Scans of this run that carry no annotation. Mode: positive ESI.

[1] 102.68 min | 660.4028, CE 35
185.0757;14
236.0637;20
251.0783;11
295.0810;15
315.1414;20
322.1656;19
329.3560;26
353.2599;9
356.3897;10
358.2178;23
375.2587;14
378.4371;18
379.2729;12
390.3202;13
440.4234;10
444.3723;21
456.3867;10
469.0508;12
484.7464;17
514.5848;13
527.2583;40
593.2917;16
601.6588;12
613.6032;10
616.3751;25
641.8152;100
642.6422;64
643.6014;11

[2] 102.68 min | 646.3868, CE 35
250.9299;10
277.0505;17
294.2136;17
323.6773;10
333.3287;36
334.3786;10
384.3063;18
434.4647;16
436.1088;45
452.6838;33
546.6213;11
557.4505;28
569.0464;11
570.2066;100
581.9936;12
585.7545;12
587.6337;26
588.2737;47
597.6516;27
601.8475;18
609.4750;18
611.5630;17
628.7227;77

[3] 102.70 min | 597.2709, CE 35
197.1530;10
199.1020;50
220.2416;21
241.2289;48
265.0390;30
275.1229;19
311.3470;12
317.0804;9
319.3497;56
375.4339;17
379.2742;18
385.3422;8
387.2984;16
431.2553;21
443.5150;75
501.0491;14
507.4872;91
525.4086;11
541.3063;15
543.3152;17
581.5385;100

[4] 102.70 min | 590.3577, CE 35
177.1037;5
178.1389;8
191.1084;35
192.0852;14
203.1270;5
204.1749;4
207.0382;98
208.1455;64
219.0592;36
220.1511;19
221.1098;19
222.0588;15
234.8070;12
251.0718;100
252.1006;93
263.0381;48
264.1116;58
266.1434;5
278.9757;17
279.9940;11
295.0814;7
308.1399;4
309.3076;6
337.3460;4
469.9268;12

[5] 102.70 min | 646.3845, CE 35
197.1932;11
241.2025;10
266.0678;14
309.8334;30
389.1465;18
423.3257;11
432.1190;17
471.4376;18
479.5621;34
503.2499;15
513.5848;27
529.5986;19
543.4028;7
561.4271;21
568.5844;20
570.2112;100
584.6628;47
586.7825;60
588.4066;35
590.5063;13
602.5518;11
604.3483;19
613.9616;37
627.3643;18
628.6733;74

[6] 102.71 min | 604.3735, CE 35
176.9901;9
191.0727;41
192.0348;26
207.0840;87
208.0717;37
219.0650;46
220.0283;19
221.1813;16
222.0936;13
251.0137;100
252.0986;59
262.9769;55
264.0094;47
265.1575;8
306.9833;12
308.0625;12
338.7710;10
427.2487;8
469.8067;8
491.4482;7
517.5459;14
531.1400;10
545.4413;39
546.4061;8
547.5251;16
549.4495;13
586.7513;15
587.5220;13

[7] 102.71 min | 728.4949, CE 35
337.2114;6
513.3666;7
531.3986;100
675.4472;44
693.1396;15
711.3199;4

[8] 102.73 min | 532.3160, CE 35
162.9537;39
190.9572;6
207.0896;100
235.0116;5
250.9983;38
262.9557;21
294.8845;23
350.9340;5
424.8555;33

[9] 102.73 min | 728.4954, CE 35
531.4710;100
549.2737;7
675.4619;38
693.1910;6

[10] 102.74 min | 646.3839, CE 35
258.1976;26
348.3002;25
359.6893;14
384.1730;11
387.0173;12
393.0365;19
399.3234;28
403.3281;16
406.1699;12
436.2688;15
457.4065;18
499.6800;22
501.6053;12
504.3768;22
531.4881;15
545.5649;17
557.4187;17
558.6452;26
570.3162;100
574.0866;16
583.2464;46
587.5995;74
588.7913;43
599.7189;16
602.3564;17
614.2632;39
627.4261;60
628.5018;42

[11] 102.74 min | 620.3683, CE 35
234.7570;18
246.2941;26
271.1584;71
348.1823;47
421.4810;86
437.7595;38
446.3794;29
501.1797;34
504.2079;56
561.2745;29
561.9056;42
574.3344;76
577.2692;100
584.7830;38
592.4910;78
593.4457;75

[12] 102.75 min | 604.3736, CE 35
190.9400;14
207.0857;11
219.0595;11
220.1495;10
250.9900;22
262.9033;5
264.0775;9
265.1571;7
335.7242;5
383.2034;6
473.3705;16
474.1186;7
489.4540;5
505.5261;10
506.3536;12
530.6392;5
533.4523;37
534.3781;11
543.6548;6
545.2596;49
546.2987;46
547.3071;100
562.4656;7
574.2800;41
577.2137;8
578.4742;5
586.9052;8
587.7122;13

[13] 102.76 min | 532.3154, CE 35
163.0410;37
191.0828;6
206.9899;100
219.0458;4
234.9179;4
251.0107;41
262.9886;25
294.9353;18
350.8574;8
424.4373;9
425.0893;27

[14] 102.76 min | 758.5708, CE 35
235.0989;9
249.0334;8
377.3382;11
380.3446;14
401.4570;9
423.9178;9
433.5068;9
469.2997;13
478.2190;27
485.0386;14
496.4539;92
502.4363;100
520.0060;10
531.3359;24
532.4656;44
550.6873;20
557.7975;8
575.4839;17
601.2967;20
622.3519;11
627.4227;16
641.3416;12
645.6349;11
683.4133;10
697.3605;12
705.3297;19
739.8158;12
741.0406;12

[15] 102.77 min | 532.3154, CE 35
163.0018;29
163.9813;9
190.9572;7
207.0027;100
208.0750;39
235.0345;6
251.0369;29
252.0030;16
263.0447;20
264.1208;12
294.8469;21
296.0294;9
350.8272;5
382.9459;5
424.3336;6
424.9478;22
425.9724;20

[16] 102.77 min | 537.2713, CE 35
165.0763;46
166.9879;19
177.0699;7
207.1347;15
209.0403;100
210.0423;15
211.0412;17
241.0309;12
251.1201;20
253.8611;10
255.0136;19
263.0928;14
266.2677;8
267.0909;8
275.1582;9
281.3264;68
282.3186;12
352.9941;16
364.6646;7
380.2868;9
391.3248;9
426.8748;41
427.9882;10
428.7924;14
475.4450;16
476.4305;15
507.7191;7
519.5760;18

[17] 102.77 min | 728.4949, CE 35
337.1468;4
513.3456;5
531.4844;100
675.4301;31
710.0139;9

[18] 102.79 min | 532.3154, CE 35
162.9523;39
190.9462;6
207.0039;100
234.9809;4
251.0966;39
263.0703;25
294.9403;18
350.9254;7
382.7159;6
424.3924;9
425.0896;24

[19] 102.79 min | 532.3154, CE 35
163.0317;33
164.0008;9
190.9206;6
207.0003;100
208.0194;43
234.9560;5
250.9718;34
252.1154;16
263.0346;18
264.1273;9
294.8976;23
295.9042;8
350.8973;6
351.9065;4
382.7250;6
424.9001;27
426.0419;17

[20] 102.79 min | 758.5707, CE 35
281.1776;9
337.7014;16
352.4169;7
377.1003;7
397.4037;27
440.5230;11
443.8144;10
462.7250;21
478.3394;42
482.9614;10
496.4572;100
497.4774;8
502.3796;55
512.3189;9
520.0557;8
527.8765;11
532.4081;18
553.0309;8
561.8638;21
575.5490;14
579.4269;9
597.5435;11
644.1586;12
659.2665;9
684.2777;6
689.8539;9
697.6603;14
739.5374;17

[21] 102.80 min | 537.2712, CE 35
162.8527;15
165.0284;39
165.9679;12
167.0533;20
191.1150;14
206.9998;17
209.0829;36
210.0444;100
210.9942;40
234.9998;15
252.9022;28
254.0419;18
255.3190;17
265.0560;32
266.9854;13
275.0740;22
278.2763;27
282.3147;23
296.7764;43
297.8139;12
299.1251;25
331.8718;16
426.8556;64
428.9737;47
477.3077;12
478.0352;13
480.5567;12
518.4061;11

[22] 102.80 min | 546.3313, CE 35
163.0512;36
191.0326;6
206.9756;100
219.0822;6
221.0680;5
251.1260;33
263.0708;24
294.9321;8
350.8661;5
424.9863;7

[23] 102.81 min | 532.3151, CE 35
162.9853;30
163.9926;8
191.0366;5
207.0254;100
208.0058;39
234.9814;4
251.0045;34
252.1480;19
263.0202;19
264.1304;10
294.8975;19
295.9501;9
350.8688;7
351.8312;4
382.8265;5
424.8504;29
426.0006;18

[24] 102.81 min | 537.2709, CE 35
159.2051;16
165.0233;27
193.1318;22
207.0803;18
208.1218;24
209.0079;100
209.8855;19
211.1823;43
222.0590;23
251.1798;8
252.2839;10
254.0079;24
265.1963;24
265.9619;15
267.2415;18
275.0529;43
297.0039;30
298.1367;8
308.2184;33
339.9893;16
341.2317;10
352.8736;18
418.0747;16
426.2713;9
427.2753;11
428.9590;47
479.2291;12
505.4543;14

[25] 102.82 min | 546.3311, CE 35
162.9627;34
177.0015;4
190.9886;6
207.0901;100
218.9115;7
221.1429;6
251.1017;31
263.0917;26
295.0878;7
424.8287;6

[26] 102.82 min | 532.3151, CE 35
159.1010;4
163.0122;25
164.0202;17
165.0673;6
190.9142;6
207.0528;100
208.0900;65
209.1283;35
234.8941;5
251.0441;30
252.0283;27
253.0372;12
263.0668;15
264.0452;14
265.1617;8
294.9080;15
295.8962;19
297.0173;7
350.8980;6
351.9320;7
383.8291;8
424.9702;16
425.8385;41
427.0168;12

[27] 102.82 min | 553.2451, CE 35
160.9862;31
208.8636;12
235.1065;36
277.0698;100
281.2990;9
319.0564;45
377.1162;31
417.2816;19
419.2053;26
423.1875;20
428.7972;8
448.2684;17
451.7863;34
478.2855;23
493.2589;16
505.3411;9
534.4446;34
535.5572;39

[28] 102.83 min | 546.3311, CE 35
162.9964;36
191.0311;6
207.0224;100
219.0454;5
221.0468;7
251.0255;37
263.0553;27
294.9703;9
296.3400;5
425.0741;5

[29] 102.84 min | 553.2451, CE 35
206.1413;10
236.8484;13
241.2976;23
263.1259;25
266.1666;15
267.3128;10
277.3039;63
278.8301;34
319.3303;10
343.3350;19
384.9846;9
395.4793;14
401.3060;34
409.3479;21
423.1453;16
492.8652;19
507.0159;26
508.3209;21
517.4575;13
535.1766;100

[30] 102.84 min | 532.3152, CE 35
163.0334;25
164.0470;19
165.0531;8
190.8682;7
206.9971;100
208.0251;67
209.0087;51
234.9410;6
251.0170;30
252.0470;28
253.0192;20
263.0717;15
264.0598;16
265.0130;12
295.0308;16
295.9554;16
296.8649;10
350.7819;6
351.9833;7
383.9252;6
424.9523;19
425.9537;39
427.0119;18

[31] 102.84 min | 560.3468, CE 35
162.9089;21
207.0302;100
219.0001;4
251.0332;45
263.1386;22
294.7650;12
351.0550;5
424.9175;8

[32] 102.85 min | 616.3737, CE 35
221.1962;22
228.0524;19
245.8145;13
249.1531;15
276.2293;16
288.0674;32
295.2784;42
309.7776;40
357.3373;21
367.0929;32
378.1161;54
382.1384;24
444.2526;17
469.4532;13
488.4504;55
498.0908;13
499.2209;19
515.1357;36
523.5070;26
541.4633;69
557.9230;18
570.4607;18
572.5684;16
573.2859;23
580.2134;15
584.6382;17
597.5391;13
598.5211;100

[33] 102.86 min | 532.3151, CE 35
162.9767;28
163.9933;16
165.0980;10
190.9400;9
206.9897;100
208.0810;69
209.1133;63
251.0395;35
252.0571;26
252.9925;21
262.9775;18
264.1268;20
265.1186;11
294.8107;17
295.9656;16
296.9491;10
350.7915;5
351.9034;6
352.9465;5
383.2166;6
384.1019;5
424.9335;17
425.9544;32
426.9355;24

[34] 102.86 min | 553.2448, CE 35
192.8976;95
299.3138;48
319.3227;34
417.1913;61
440.4119;48
490.3164;36
493.4975;96
505.2530;48
507.3851;15
535.0339;100
536.2372;20

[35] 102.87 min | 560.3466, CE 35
163.0588;24
177.0592;7
207.0600;100
221.2616;5
251.0665;32
263.1159;30
295.1817;8
350.8218;5
424.9987;6

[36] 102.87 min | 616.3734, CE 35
196.9927;5
217.0371;10
219.1937;7
263.1157;5
265.8882;8
294.1099;13
313.6685;5
331.2258;6
335.2321;6
387.2634;6
413.0306;6
416.1739;6
427.3961;14
433.2642;8
435.1759;12
509.2034;12
516.3965;20
523.4460;20
524.3375;12
559.3784;6
563.4416;10
572.4509;15
582.2125;7
583.0084;5
584.5843;5
586.3901;12
597.7200;62
598.6465;100

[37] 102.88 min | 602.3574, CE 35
178.1541;30
197.1551;39
207.0854;83
219.0050;33
251.1464;25
263.0692;35
295.0526;71
322.3644;20
355.1039;17
424.0180;50
457.3060;29
497.3575;20
584.5998;100
585.8483;52

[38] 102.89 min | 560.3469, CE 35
163.0674;22
190.9841;10
206.9683;100
219.1576;5
250.9792;34
263.0837;27
294.9721;12
424.8776;17

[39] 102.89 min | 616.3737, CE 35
214.8128;19
249.2914;23
305.0027;14
349.9182;9
351.2014;9
404.3364;17
405.4769;18
412.1429;14
414.1982;11
421.4633;18
432.3248;11
440.4060;22
471.2423;11
489.3506;20
510.5416;11
522.3579;11
523.3773;14
524.4626;33
542.6000;11
555.5101;9
556.5667;37
557.5582;29
562.5632;9
565.1979;17
580.2992;18
584.3583;9
598.1528;100
598.8224;17

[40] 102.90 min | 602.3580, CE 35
207.0679;36
221.0855;22
251.2585;18
282.2953;37
322.3798;17
339.3618;48
349.1156;11
351.9902;36
382.2186;22
393.2520;33
425.0721;50
474.1036;15
482.4570;17
492.1602;23
502.1428;24
534.3949;17
542.3828;24
545.6479;32
556.7208;21
558.5836;48
566.6217;11
583.6880;18
584.6675;100

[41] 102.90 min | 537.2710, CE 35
275.0623;100

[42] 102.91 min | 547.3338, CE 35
163.0131;31
190.9558;6
207.0062;100
208.0108;9
218.9711;4
221.2403;4
250.9996;36
252.1428;5
263.0179;24
294.8687;11
296.2937;5
424.9333;8

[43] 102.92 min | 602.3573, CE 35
206.9973;100
262.3268;19
263.2704;17
326.2338;19
349.3470;16
350.0212;10
360.2797;32
370.1078;21
404.4282;29
409.8116;48
423.3220;25
459.2652;18
462.2388;15
487.8226;30
511.2630;35
530.6724;26
542.7025;14
546.8194;28
553.2656;14
556.2699;11
559.4434;42
583.7213;14
584.3647;53
586.3246;30

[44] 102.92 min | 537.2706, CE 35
275.1931;100

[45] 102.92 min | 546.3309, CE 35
162.9742;33
190.9976;6
206.9718;100
207.9690;14
218.9987;6
221.0459;5
251.0343;35
252.1038;5
263.0255;25
264.1380;5
294.9583;8
296.2717;4
424.8605;9

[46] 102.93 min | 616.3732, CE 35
183.1983;23
247.1226;20
248.8501;18
250.0553;30
309.0988;27
321.0688;30
324.2999;11
347.4227;34
405.6795;21
417.2788;34
429.3212;51
431.3999;26
437.4277;92
499.3050;48
505.3315;48
517.6125;22
555.3820;46
559.8285;30
561.3018;15
573.3881;54
586.9035;18
599.5975;100

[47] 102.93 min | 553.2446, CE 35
225.1296;38
239.2790;79
271.0571;45
277.2285;39
319.0291;65
420.1808;100
437.1464;38
452.6525;60
475.3787;24
494.6608;68
539.7789;41

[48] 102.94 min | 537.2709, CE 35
275.1906;100

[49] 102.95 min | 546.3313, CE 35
163.0768;31
191.0514;6
207.0187;100
208.0719;12
218.9756;5
221.1504;5
251.0299;33
252.1088;4
263.0464;23
264.0617;4
294.9764;9
424.8329;8

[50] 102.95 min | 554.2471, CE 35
209.1270;100
277.0129;76
359.4453;38
371.1815;51
377.2017;85
382.8513;93
535.4357;80

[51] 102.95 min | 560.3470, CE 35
163.0148;34
191.0683;7
206.9779;100
207.9686;10
221.0797;4
235.1306;4
251.0578;39
252.0253;4
263.0248;28
294.9250;21
350.8900;4
424.9124;14

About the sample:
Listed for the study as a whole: Petroselinum crispum, blank sample
MS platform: LTQ-FT (Thermo Fisher Scientific)
This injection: treatment: greenhouse grown, 34S labeled; tissue: shoot; cultivar: Paramount; organism: Petroselinum crispum
Dataset: LC-MS analysis of parsley
Repository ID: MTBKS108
